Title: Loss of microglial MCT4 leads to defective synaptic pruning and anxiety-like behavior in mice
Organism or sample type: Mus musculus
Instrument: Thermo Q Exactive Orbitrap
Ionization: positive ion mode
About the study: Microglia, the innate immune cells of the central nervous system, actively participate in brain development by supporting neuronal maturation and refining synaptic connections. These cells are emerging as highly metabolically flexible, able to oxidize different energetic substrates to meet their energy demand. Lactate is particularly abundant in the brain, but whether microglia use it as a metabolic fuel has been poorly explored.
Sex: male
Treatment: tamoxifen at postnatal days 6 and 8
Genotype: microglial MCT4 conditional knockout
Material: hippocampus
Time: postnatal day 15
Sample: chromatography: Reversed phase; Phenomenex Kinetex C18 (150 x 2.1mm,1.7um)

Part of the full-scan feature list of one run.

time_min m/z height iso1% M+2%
2.39 89.507 1.1e4 - -
2.39 176.056 4.7e3 - -
2.39 760.528 3.1e3 - -
2.39 93.057 2.2e3 - -
2.39 199.988 1.7e3 - -
2.39 345.283 1.3e3 - -
2.40 105.042 1.7e5 4 -
2.40 69.045 3.4e4 - -
2.40 79.990 2.2e4 - -
2.40 122.925 1.5e4 - -
2.40 90.977 1.2e4 - -
2.40 106.951 6.5e3 - -
2.40 132.003 3.3e3 - -
2.40 502.374 2.9e3 - -
2.40 370.296 2.7e3 - -
2.40 304.300 2.7e3 - -
2.40 174.938 2.4e3 - -
2.40 65.019 1.4e3 - -
2.40 118.032 1.3e3 - -
2.41 172.133 8.3e3 - -
2.41 412.242 2.5e3 - -
2.41 795.609 1.5e3 - -
2.42 526.293 4.9e4 33 -
2.42 140.082 3.7e4 - -
2.42 123.055 5.7e3 - -
2.42 81.505 5.5e3 - -
2.42 650.440 5.0e3 - -
2.42 89.617 4.8e3 - -
2.42 87.399 4.5e3 - -
2.42 84.731 3.9e3 - -
2.42 78.503 2.7e3 - -
2.42 89.729 2.5e3 - -
2.42 643.588 2.2e3 - -
2.42 84.395 2.1e3 - -
2.42 774.602 2.0e3 - -
2.42 87.174 2.0e3 - -
2.42 93.057 1.8e3 - -
2.42 71.060 1.3e3 - -
2.43 86.060 2.0e3 - -
2.43 622.408 1.7e3 - -
2.43 397.325 1.3e3 - -
2.44 224.989 1.5e3 - -
2.44 91.006 2.7e3 - -
2.44 399.330 2.0e3 - -
2.44 414.254 1.6e3 - -
2.45 554.288 6.0e4 29 7
2.46 84.284 3.9e3 - -
2.46 139.018 2.3e3 - -
2.46 282.279 2.1e3 - -
2.47 228.232 4.8e4 - -
2.47 69.045 4.1e4 - -
2.47 330.228 4.0e3 - -
2.47 234.170 1.4e3 - -
2.47 383.332 1.4e3 - -
2.48 111.520 2.2e4 - -
2.48 111.020 1.6e4 - -
2.48 79.990 1.6e4 - -
2.48 74.071 1.4e4 - -
2.48 226.159 1.7e3 - -
2.48 81.729 1.7e3 - -
2.49 146.981 3.4e5 - -
2.49 367.336 1.6e5 31 5
2.49 798.542 3.3e4 45 -
2.49 103.955 2.5e4 - -
2.49 86.951 1.8e4 - -
2.49 770.511 8.9e3 - -
2.49 849.560 7.8e3 - -
2.49 173.079 6.4e3 - -
2.49 81.505 5.7e3 - -
2.49 85.393 4.7e3 - -
2.49 796.526 4.5e3 - -
2.49 398.327 3.9e3 - -
2.49 845.530 3.5e3 - -
2.49 847.544 2.7e3 - -
2.49 89.953 2.6e3 - -
2.49 136.048 2.6e3 - -
2.49 825.559 2.3e3 - -
2.49 258.280 2.2e3 - -
2.49 494.810 2.1e3 - -
2.49 744.496 1.9e3 - -
2.49 276.872 1.9e3 - -
2.49 155.994 1.8e3 - -
2.49 678.472 1.8e3 - -
2.49 384.347 1.7e3 - -
2.49 203.180 1.7e3 - -
2.49 870.541 1.6e3 - -
2.49 720.588 1.6e3 - -
2.49 88.725 1.4e3 - -
2.49 790.575 1.3e3 - -
2.50 254.248 2.5e5 17 -
2.50 90.177 4.8e3 - -
2.50 89.729 2.3e3 - -
2.50 78.503 2.2e3 - -
2.50 502.293 2.9e4 31 6
2.50 410.848 2.5e3 - -
2.50 84.395 1.8e3 - -
2.51 105.043 4.5e4 - -
2.51 174.128 3.3e3 - -
2.51 81.728 1.6e3 - -
2.53 90.176 3.3e3 - -
2.53 866.529 2.3e3 - -
2.54 530.288 2.8e4 28 7
2.55 280.264 1.4e5 23 -
2.55 526.293 4.2e4 32 4
2.55 84.619 2.1e4 - -
2.55 263.237 8.9e3 - -
2.55 89.507 6.9e3 - -
2.55 84.731 4.9e3 - -
2.55 87.510 2.4e3 - -
2.55 429.270 2.3e3 - -
2.55 133.530 2.0e3 - -
2.55 345.282 1.9e3 - -
2.55 78.614 1.5e3 - -
2.55 104.107 5.3e4 - -
2.55 69.045 4.0e4 - -
2.55 103.955 2.3e4 - -
2.55 76.039 1.8e4 - -
2.55 111.020 1.8e4 - -
2.55 418.748 7.9e3 - -
2.55 89.841 7.0e3 - -
2.55 89.617 6.1e3 - -
2.55 89.729 3.4e3 - -
2.55 89.953 3.4e3 - -
2.55 794.605 3.4e3 - -
2.55 78.503 2.7e3 - -
2.55 92.732 2.3e3 - -
2.55 158.964 1.4e3 - -
2.55 302.306 1.4e3 - -
2.55 138.058 1.3e3 - -
2.56 770.561 1.7e4 - -
2.56 242.248 1.7e4 - -
2.56 84.057 1.5e4 - -
2.56 103.955 8.9e3 - -
2.56 85.393 6.1e3 - -
2.56 90.177 5.9e3 - -
2.56 87.399 5.4e3 - -
2.56 84.731 5.3e3 - -
2.56 860.616 2.8e3 - -
2.56 336.326 2.6e3 - -
2.56 172.957 2.2e3 - -
2.56 788.047 1.7e3 - -
2.56 198.128 1.4e3 - -
2.56 87.286 1.3e3 - -
2.57 111.520 3.5e4 - -
2.57 189.053 2.6e3 - -
2.57 123.081 1.7e3 - -
2.57 141.959 1.3e3 - -
2.58 89.507 5.7e3 - -
2.58 397.347 4.0e3 - -
2.58 91.006 2.8e3 - -
2.58 429.373 1.7e3 - -
2.58 815.634 1.6e3 - -
2.59 305.248 2.6e4 - -
2.59 84.057 2.1e4 - -
2.59 74.071 2.1e4 - -
2.59 448.342 1.3e4 - -
2.59 110.522 1.1e4 - -
2.59 359.167 8.7e3 - -
2.59 766.574 1.8e3 - -
2.59 130.050 1.4e3 - -
2.60 74.097 1.3e4 - -
2.60 174.938 3.1e3 - -
2.60 152.047 2.4e3 - -
2.61 760.528 3.9e3 - -
2.61 85.067 2.9e3 - -
2.61 858.600 2.7e3 - -
2.61 342.861 2.4e3 - -
2.61 700.528 2.2e3 - -
2.61 702.543 2.0e3 - -
2.61 886.631 1.7e3 - -
2.61 164.137 1.3e3 - -
2.61 89.841 7.6e3 - -
2.61 228.232 7.6e3 - -
2.61 800.545 5.6e3 55 -
2.61 703.575 5.4e3 45 -
2.61 208.016 4.9e3 - -
2.61 78.503 3.0e3 - -
2.61 120.026 2.5e3 - -
2.61 87.510 2.4e3 - -
2.61 163.991 1.9e3 - -
2.61 234.170 1.8e3 - -
2.61 882.502 1.8e3 - -
2.61 104.046 1.6e3 - -
2.61 92.843 1.4e3 - -
2.62 146.981 3.9e5 - -
2.62 768.555 1.3e5 46 -
2.62 256.264 2.8e4 - -
2.62 111.020 2.5e4 - -
2.62 820.526 1.9e4 - -
2.62 848.557 1.0e4 - -
2.62 89.507 7.8e3 - -
2.62 838.630 7.2e3 - -
2.62 144.977 7.2e3 - -
2.62 359.241 7.0e3 - -
2.62 173.079 6.4e3 - -
2.62 84.618 6.4e3 - -
2.62 84.284 6.3e3 - -
2.62 90.177 6.1e3 - -
2.62 85.393 6.1e3 - -
2.62 84.731 5.8e3 - -
